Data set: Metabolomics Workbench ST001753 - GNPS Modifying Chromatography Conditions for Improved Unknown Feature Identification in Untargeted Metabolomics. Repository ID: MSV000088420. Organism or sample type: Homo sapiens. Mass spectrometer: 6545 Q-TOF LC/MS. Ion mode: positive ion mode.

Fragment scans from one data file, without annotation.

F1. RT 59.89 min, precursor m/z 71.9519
mz <- c(41.0387, 42.0341, 43.0193, 43.0419, 43.0544, 44.0129, 44.0500, 44.3084, 44.6051, 45.0527, 53.9390, 55.0532, 55.9355, 55.9576, 56.0483, 57.0579, 71.9516)
h <- c(6, 26, 6, 10, 16, 10, 46, 1, 4, 10, 4, 7, 3, 11, 3, 25, 100)

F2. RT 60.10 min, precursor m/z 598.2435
mz <- c(111.0801, 113.9627, 120.0812, 139.0318, 141.0958, 143.0686, 183.0975, 251.1118, 285.1248, 286.1219, 287.1339, 297.1203, 299.1334, 312.1490, 313.1177, 342.1371, 351.2133, 395.2021, 410.1612, 423.2077, 469.2248, 471.0975, 486.2580, 495.2346, 497.2149, 522.1942, 525.1971, 526.2516, 536.2347, 539.2220, 554.2444, 557.2239, 558.1837, 558.2097, 581.2402, 598.2396)
h <- c(2, 2, 2, 2, 2, 2, 2, 2, 3, 3, 2, 5, 3, 2, 3, 1, 2, 2, 2, 2, 1, 2, 2, 2, 2, 1, 2, 2, 2, 5, 6, 4, 2, 4, 15, 100)

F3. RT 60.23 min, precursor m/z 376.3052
mz <- c(43.0337, 43.0702, 45.0502, 55.0719, 57.0881, 59.0671, 67.0724, 69.0886, 83.1049, 89.0797, 93.0894, 95.1058, 97.0850, 97.1204, 107.1062, 109.1220, 111.0998, 121.1224, 123.1376, 125.1180, 133.1069, 135.1380, 136.1407, 149.1541, 151.1180, 151.1680, 153.1491, 191.2009, 209.2118, 220.0112)
h <- c(12, 4, 19, 6, 17, 4, 4, 17, 15, 40, 13, 41, 12, 4, 21, 24, 7, 22, 9, 8, 12, 100, 3, 12, 44, 7, 23, 17, 19, 6)

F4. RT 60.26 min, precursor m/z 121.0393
mz <- c(65.0570, 67.0474, 93.0538, 94.0603)
h <- c(100, 9, 16, 20)

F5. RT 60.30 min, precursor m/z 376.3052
mz <- c(43.0336, 43.0698, 45.0502, 55.0716, 57.0873, 59.0665, 69.0897, 71.1047, 83.1050, 89.0799, 93.0900, 95.1052, 97.0851, 107.1060, 109.1217, 121.1222, 123.1385, 125.1168, 133.1075, 135.1376, 136.1421, 149.1543, 151.1169, 153.1496, 178.9843, 191.2007, 209.2117, 220.0137)
h <- c(12, 4, 27, 4, 13, 3, 7, 4, 13, 36, 15, 29, 7, 26, 26, 24, 3, 8, 12, 100, 7, 19, 24, 28, 5, 18, 12, 10)

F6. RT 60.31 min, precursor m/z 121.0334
mz <- c(65.0569, 67.0473, 93.0532, 94.0599)
h <- c(100, 6, 15, 14)

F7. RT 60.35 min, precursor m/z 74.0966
mz <- c(41.0541, 41.9739, 42.0484, 44.0659, 45.0740, 46.0813)
h <- c(3, 4, 4, 38, 7, 100)

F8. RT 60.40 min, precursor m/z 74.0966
mz <- c(42.0396, 44.0550, 45.0624, 46.0703, 56.9404, 59.0401)
h <- c(10, 30, 6, 100, 6, 5)

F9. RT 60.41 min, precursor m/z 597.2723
mz <- c(237.1082, 286.1327, 297.1294, 298.1336, 299.1451, 311.1080, 311.1441, 312.1490, 313.1606, 319.1945, 464.2233, 466.2288, 475.1853, 511.2353, 537.2529, 554.2542, 579.2639, 580.2404, 597.2736)
h <- c(1, 1, 13, 1, 1, 2, 15, 1, 2, 1, 1, 1, 1, 1, 1, 1, 1, 1, 100)

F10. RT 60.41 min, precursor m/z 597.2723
mz <- c(209.1140, 269.1351, 271.1124, 279.1209, 285.1304, 295.1138, 297.1291, 298.1298, 299.1430, 301.1562, 311.1447, 312.1509, 313.1630, 451.2148, 537.2498, 556.2227, 597.2739)
h <- c(1, 1, 1, 1, 1, 1, 12, 1, 1, 1, 12, 1, 1, 1, 1, 1, 100)

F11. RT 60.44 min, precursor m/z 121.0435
mz <- c(64.9792, 65.0398, 67.0301, 67.0539, 77.0395, 79.0548, 91.0537, 93.0341, 94.0410)
h <- c(3, 54, 25, 3, 10, 4, 3, 13, 100)

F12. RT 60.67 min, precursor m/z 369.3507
mz <- c(60.0801, 69.0674, 95.0849, 97.1017, 100.0749, 101.0788, 109.1007, 111.0420, 135.1134, 161.1306, 175.1463, 196.0131, 234.0706, 239.0611, 277.1330, 310.2724, 311.2763, 369.3463)
h <- c(5, 4, 3, 3, 53, 3, 6, 3, 6, 4, 7, 4, 4, 4, 3, 100, 10, 52)

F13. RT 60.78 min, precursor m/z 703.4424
mz <- c(85.1010, 93.0683, 135.0806, 164.1146, 209.1156, 219.2080, 236.2363, 237.2410, 334.1854, 334.2127, 352.2224, 353.2246, 384.1736, 580.1057, 686.3308)
h <- c(4, 4, 18, 4, 15, 12, 86, 4, 3, 12, 100, 6, 3, 4, 9)

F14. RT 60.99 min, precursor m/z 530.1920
mz <- c(162.0918, 189.0985, 190.0848, 314.1055, 323.0994, 337.2741, 341.1117, 342.0998, 355.1880, 395.1249, 471.1530, 487.1702, 488.1762, 512.1821, 513.1797, 530.1903)
h <- c(4, 7, 6, 3, 3, 3, 100, 11, 4, 3, 6, 5, 5, 21, 6, 55)

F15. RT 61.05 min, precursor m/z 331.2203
mz <- c(43.0556, 44.0502, 67.0547, 69.0692, 79.0547, 81.0704, 82.0733, 95.0859, 97.0653, 99.0436, 99.0805, 101.0594, 107.0482, 117.0686, 129.0687, 131.0860, 133.0643, 146.1024, 147.1157, 157.0989, 161.1316, 169.1000, 183.1135, 187.0724, 187.1132, 187.1478, 197.0962, 197.1304, 199.1451, 211.1072, 219.1352, 231.1314, 271.2025, 278.2126, 299.2003, 331.2215)
h <- c(34, 38, 69, 100, 55, 77, 44, 52, 47, 71, 57, 82, 36, 66, 90, 55, 54, 46, 39, 58, 52, 100, 35, 46, 44, 73, 35, 54, 37, 38, 43, 40, 53, 47, 44, 43)

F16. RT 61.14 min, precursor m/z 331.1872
mz <- c(67.0545, 71.0857, 78.9846, 81.0687, 85.1019, 93.0698, 95.0849, 97.1005, 98.9848, 107.0839, 109.1004, 119.0838, 121.0983, 129.0701, 135.1146, 139.0660, 141.0691, 145.0982, 155.0688, 169.0996, 173.1303, 183.1149, 203.0974, 205.0191, 230.1239, 243.1362, 257.1253, 262.1128, 267.1748, 271.1682, 278.2170, 295.1728, 311.2025, 313.1789, 313.2157, 331.1905)
h <- c(33, 15, 11, 13, 12, 25, 19, 14, 27, 25, 13, 32, 13, 19, 16, 11, 21, 26, 19, 10, 26, 11, 15, 12, 11, 21, 25, 14, 17, 19, 12, 11, 22, 20, 17, 100)

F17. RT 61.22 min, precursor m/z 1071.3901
mz <- c(499.1349, 517.1489, 545.1509, 562.2458, 563.1553, 563.2463, 627.3106, 628.3124, 673.3160, 675.3323, 718.3129, 719.3214, 720.3072, 738.1941, 739.1805, 849.3476, 868.0687, 895.3521, 896.3554, 1025.3833, 1071.3846)
h <- c(7, 30, 3, 4, 59, 6, 11, 3, 18, 4, 5, 51, 5, 4, 5, 20, 4, 100, 20, 8, 93)

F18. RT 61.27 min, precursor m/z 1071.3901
mz <- c(271.0435, 413.1374, 499.1419, 516.1400, 517.1498, 518.1572, 530.3075, 531.2195, 562.2590, 563.1529, 627.3094, 628.3143, 629.3046, 673.3149, 674.3149, 718.3076, 719.3203, 720.3296, 849.3499, 850.3489, 894.3495, 895.3542, 896.3632, 958.7543, 967.2946, 978.8025, 992.9528, 993.8458, 995.3707, 1008.0140, 1025.3805, 1026.3799, 1038.9318, 1042.3499, 1050.0465, 1071.3829)
h <- c(6, 4, 17, 4, 39, 4, 5, 13, 10, 50, 11, 7, 4, 14, 4, 4, 49, 6, 23, 7, 7, 100, 12, 8, 5, 4, 9, 7, 8, 10, 24, 4, 11, 9, 4, 87)

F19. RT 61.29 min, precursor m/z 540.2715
mz <- c(59.0488, 79.0167, 104.1063, 120.9665, 164.0081, 184.0699, 195.0002, 235.1254, 265.1920, 287.1971, 359.2524, 364.2560, 365.2659, 381.2344, 382.2395, 399.2484, 463.0989, 465.1820, 479.2136, 480.2210, 497.2163, 522.2571, 523.2495, 540.2704)
h <- c(6, 3, 4, 19, 48, 7, 3, 3, 4, 6, 7, 4, 11, 25, 5, 9, 5, 5, 100, 12, 3, 85, 4, 23)

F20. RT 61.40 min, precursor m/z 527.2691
mz <- c(45.0351, 72.0791, 74.0969, 95.0116, 123.0090, 129.1387, 141.0188, 151.1448, 159.0292, 171.1163, 191.1035, 192.1076, 199.0586, 205.1217, 206.1237, 217.1175, 246.1523, 285.1774, 287.1982, 288.2025, 333.2407, 333.2748, 334.0782, 334.1765, 349.2659, 351.1563, 351.2826, 365.1888, 395.2191, 399.1150, 446.2242, 463.1339, 463.2301, 464.2337, 465.2300, 483.2649)
h <- c(8, 5, 5, 7, 5, 7, 11, 4, 12, 4, 7, 11, 4, 17, 10, 4, 4, 4, 27, 91, 5, 5, 3, 4, 5, 4, 11, 3, 3, 4, 5, 4, 5, 100, 6, 3)

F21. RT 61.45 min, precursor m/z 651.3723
mz <- c(177.1264, 338.2280, 475.2766, 475.3366, 476.3447, 651.3698)
h <- c(2, 2, 2, 56, 10, 100)

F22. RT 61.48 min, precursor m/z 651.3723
mz <- c(111.0815, 223.1121, 475.3362, 476.3387, 651.3700)
h <- c(2, 2, 55, 6, 100)

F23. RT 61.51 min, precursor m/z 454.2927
mz <- c(60.0796, 72.0808, 91.0529, 100.1114, 107.0849, 111.0753, 114.0981, 123.1150, 125.0942, 126.0562, 140.0686, 149.1279, 153.0875, 190.0710, 193.0589, 257.1359, 258.1063, 270.0593, 276.8375, 287.2338, 301.2130, 327.1716, 340.2304, 352.1899, 364.9225, 365.0256, 365.2806, 377.1951, 381.1923, 383.2898, 390.1292, 394.1948, 398.2114, 426.1759, 437.2438, 454.2905)
h <- c(2, 2, 2, 5, 2, 2, 3, 2, 2, 2, 3, 2, 2, 2, 2, 2, 3, 3, 2, 2, 2, 2, 2, 2, 2, 2, 2, 2, 2, 2, 2, 2, 3, 2, 2, 100)

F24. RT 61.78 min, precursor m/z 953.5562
mz <- c(414.2989, 432.3109, 468.2160, 472.3028, 485.2209, 486.2249, 504.2385, 505.2454, 887.9738, 900.0368, 907.5248, 917.1229, 917.5328, 922.2437, 935.5381, 953.5537)
h <- c(5, 2, 6, 4, 7, 9, 44, 2, 2, 2, 3, 2, 3, 2, 7, 100)

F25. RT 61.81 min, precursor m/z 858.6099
mz <- c(414.2989, 415.3027, 432.3098, 433.3142, 450.3197, 451.3214)
h <- c(85, 7, 100, 13, 47, 4)

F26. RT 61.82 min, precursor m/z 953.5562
mz <- c(292.1015, 307.2520, 432.3085, 468.2110, 472.2967, 485.2188, 486.2206, 494.2796, 504.2387, 505.1812, 505.2652, 506.2370, 542.3280, 545.1686, 545.2796, 555.3150, 653.3949, 667.7299, 687.3585, 729.3932, 741.3607, 797.1841, 811.3958, 882.0714, 889.5089, 907.2362, 907.5242, 917.4477, 917.5269, 925.4715, 926.4880, 935.5312, 936.5371, 937.5794, 938.5775, 953.5522)
h <- c(2, 1, 2, 4, 5, 8, 10, 1, 35, 1, 2, 2, 1, 2, 2, 2, 1, 2, 2, 1, 1, 2, 1, 4, 1, 2, 5, 2, 5, 2, 1, 8, 6, 1, 1, 100)

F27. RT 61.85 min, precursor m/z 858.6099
mz <- c(104.1050, 186.0717, 195.1478, 410.2870, 414.2977, 415.2986, 431.2756, 432.3077, 433.3086, 450.3202, 451.3182, 472.3007, 508.2303, 545.2623, 684.3182, 808.7649, 823.2129, 826.1795, 835.8853, 849.8313)
h <- c(5, 9, 3, 4, 100, 17, 9, 82, 21, 27, 13, 7, 4, 7, 5, 5, 3, 5, 5, 9)

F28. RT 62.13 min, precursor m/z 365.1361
mz <- c(46.0655, 47.0682, 83.0852, 92.0562, 95.0854, 101.0609, 105.0702, 110.1046, 137.0950, 138.0506, 149.0563, 168.0196, 169.0821, 175.1103, 177.0514, 179.1447, 199.1707, 209.1537, 212.1926, 213.1586, 221.1483, 235.1338, 237.1080, 243.0896, 265.1701, 270.2223, 278.8060, 284.1656, 287.1984, 302.1490, 302.1798, 319.1356, 321.1717, 330.3201, 347.2624, 365.1341)
h <- c(4, 5, 12, 7, 8, 6, 10, 4, 5, 6, 5, 4, 4, 8, 10, 5, 4, 5, 4, 4, 5, 8, 12, 7, 4, 4, 4, 7, 5, 4, 6, 4, 6, 4, 4, 100)

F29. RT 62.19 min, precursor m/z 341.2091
mz <- c(43.0564, 49.9481, 55.0567, 57.0360, 67.0559, 69.0369, 93.0746, 95.0884, 99.0467, 103.0757, 105.1136, 107.0886, 108.0928, 109.1038, 111.0455, 111.1162, 113.0505, 123.1166, 133.1009, 143.0899, 145.1031, 181.1243, 186.8772, 193.1224, 205.1626, 207.0779, 223.1545, 231.1437, 261.1789, 277.2122, 279.1990, 295.0945, 323.1635, 323.1985, 323.2726, 341.2113)
h <- c(12, 16, 14, 17, 12, 10, 24, 19, 13, 10, 16, 11, 17, 24, 12, 21, 10, 12, 17, 12, 21, 11, 10, 12, 10, 12, 10, 13, 12, 13, 13, 15, 17, 19, 11, 100)

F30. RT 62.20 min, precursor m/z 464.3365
mz <- c(60.0843, 85.0310, 86.1001, 95.0891, 100.1159, 107.0870, 114.0675, 121.1062, 135.0070, 138.0599, 161.1323, 173.1340, 184.0762, 205.1585, 215.1827, 218.2027, 234.1398, 235.2385, 238.1496, 254.2006, 269.1339, 272.2089, 296.1807, 298.1456, 304.1172, 308.0715, 381.2041, 386.1905, 411.2932, 414.7985, 414.8397, 428.2494, 431.8188, 446.2904, 447.3322, 464.3393)
h <- c(10, 38, 9, 6, 14, 7, 8, 11, 6, 8, 10, 6, 65, 8, 9, 6, 9, 7, 9, 6, 9, 8, 7, 11, 10, 8, 7, 7, 10, 9, 6, 6, 6, 6, 6, 100)

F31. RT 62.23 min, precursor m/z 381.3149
mz <- c(55.0588, 69.0747, 81.0748, 95.0895, 97.1062, 99.0851, 105.0365, 107.0901, 109.1067, 112.9935, 121.1054, 133.1061, 135.1207, 136.1261, 143.0884, 145.1043, 147.0822, 147.1229, 149.1371, 159.1206, 161.1389, 175.1513, 204.9607, 207.1745, 227.1840, 241.1979, 249.1172, 255.2154, 273.2240, 281.2276, 287.2451, 299.2422, 327.2350, 328.2359, 345.2494, 381.3185)
h <- c(5, 9, 18, 5, 7, 6, 5, 7, 15, 10, 6, 9, 5, 6, 8, 12, 7, 10, 16, 17, 10, 7, 6, 5, 11, 7, 6, 9, 5, 8, 8, 8, 10, 5, 9, 100)

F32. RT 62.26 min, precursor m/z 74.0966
mz <- c(41.9617, 44.0531, 45.0616, 46.0680, 55.9373, 74.0995)
h <- c(6, 44, 4, 100, 6, 37)

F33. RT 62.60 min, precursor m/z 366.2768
mz <- c(55.0546, 98.0585, 98.9842, 100.1127, 111.1172, 119.0855, 138.0548, 155.0450, 179.1042, 198.9097)
h <- c(4, 3, 12, 100, 6, 3, 5, 4, 3, 13)

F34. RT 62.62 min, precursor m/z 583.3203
mz <- c(86.0972, 87.1010, 104.1077, 105.1107, 146.9827, 184.0729, 285.1239, 297.1230, 298.1302, 399.2470, 400.2554, 401.2696, 510.2216, 523.2422, 524.2458, 525.2530, 566.2274, 566.3254, 567.2310, 583.3163)
h <- c(19, 6, 81, 19, 3, 35, 3, 16, 3, 3, 12, 4, 5, 10, 100, 21, 12, 14, 3, 63)

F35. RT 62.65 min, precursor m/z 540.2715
mz <- c(76.0424, 83.0860, 91.0591, 97.0300, 107.0878, 109.1054, 120.9687, 124.0816, 146.0002, 164.0100, 174.1385, 181.0816, 184.0739, 205.1007, 243.2068, 265.1959, 347.1647, 359.2580, 363.2860, 364.1868, 364.2688, 365.1773, 379.2994, 381.2410, 399.2512, 417.2551, 461.2046, 467.7134, 479.2170, 480.2224, 497.2244, 504.3079, 520.2859, 522.2607, 523.2681, 540.2690)
h <- c(5, 4, 3, 4, 4, 3, 9, 4, 16, 21, 3, 3, 7, 3, 4, 4, 4, 4, 5, 6, 3, 6, 4, 20, 8, 4, 16, 3, 100, 6, 7, 4, 4, 54, 6, 35)

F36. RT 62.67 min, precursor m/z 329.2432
mz <- c(41.0446, 55.0243, 55.0605, 57.0764, 67.0619, 69.0760, 71.0550, 77.0127, 81.0405, 81.0768, 83.0555, 91.0619, 93.0774, 95.0913, 98.9926, 109.0714, 109.1065, 111.0242, 111.0501, 119.0917, 120.0868, 125.0658, 131.0926, 133.1098, 137.0658, 149.1425, 155.0773, 165.0945, 175.1126, 175.1527, 213.0911, 215.1487, 225.9769, 241.1652, 251.2072, 275.2064)
h <- c(16, 19, 40, 24, 26, 35, 15, 12, 23, 22, 25, 14, 26, 18, 54, 49, 22, 17, 17, 47, 20, 13, 42, 50, 35, 18, 100, 10, 12, 15, 10, 15, 11, 28, 13, 18)

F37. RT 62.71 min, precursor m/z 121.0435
mz <- c(43.0300, 52.0198, 65.0399, 67.0305, 93.0346, 94.0410)
h <- c(3, 9, 91, 35, 15, 100)

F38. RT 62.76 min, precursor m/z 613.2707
mz <- c(301.1405, 335.1253, 336.1281, 581.2385, 582.2425, 613.2735)
h <- c(26, 100, 5, 33, 6, 16)

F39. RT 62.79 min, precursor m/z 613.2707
mz <- c(301.1415, 327.1375, 335.1251, 336.1256, 449.1911, 519.6973, 537.2506, 563.2318, 581.2404, 582.2430, 613.2770)
h <- c(30, 3, 100, 10, 5, 4, 5, 5, 71, 14, 29)

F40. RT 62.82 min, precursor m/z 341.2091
mz <- c(46.0653, 55.0202, 55.0565, 57.0696, 61.0418, 67.0556, 69.0716, 73.0468, 81.0701, 85.0288, 91.0560, 95.0489, 95.0864, 108.0858, 111.0460, 121.0644, 121.0991, 124.1132, 135.0797, 143.0837, 167.0063, 175.1149, 179.1434, 183.0131, 204.1115, 214.1174, 229.0847, 245.0585, 247.0495, 253.8492, 277.2156, 289.0437, 291.2209, 323.1955, 323.2711, 341.2082)
h <- c(12, 11, 11, 15, 17, 15, 14, 12, 23, 14, 14, 20, 29, 10, 26, 10, 17, 10, 13, 15, 21, 10, 28, 12, 14, 10, 17, 11, 11, 13, 13, 9, 22, 21, 12, 100)
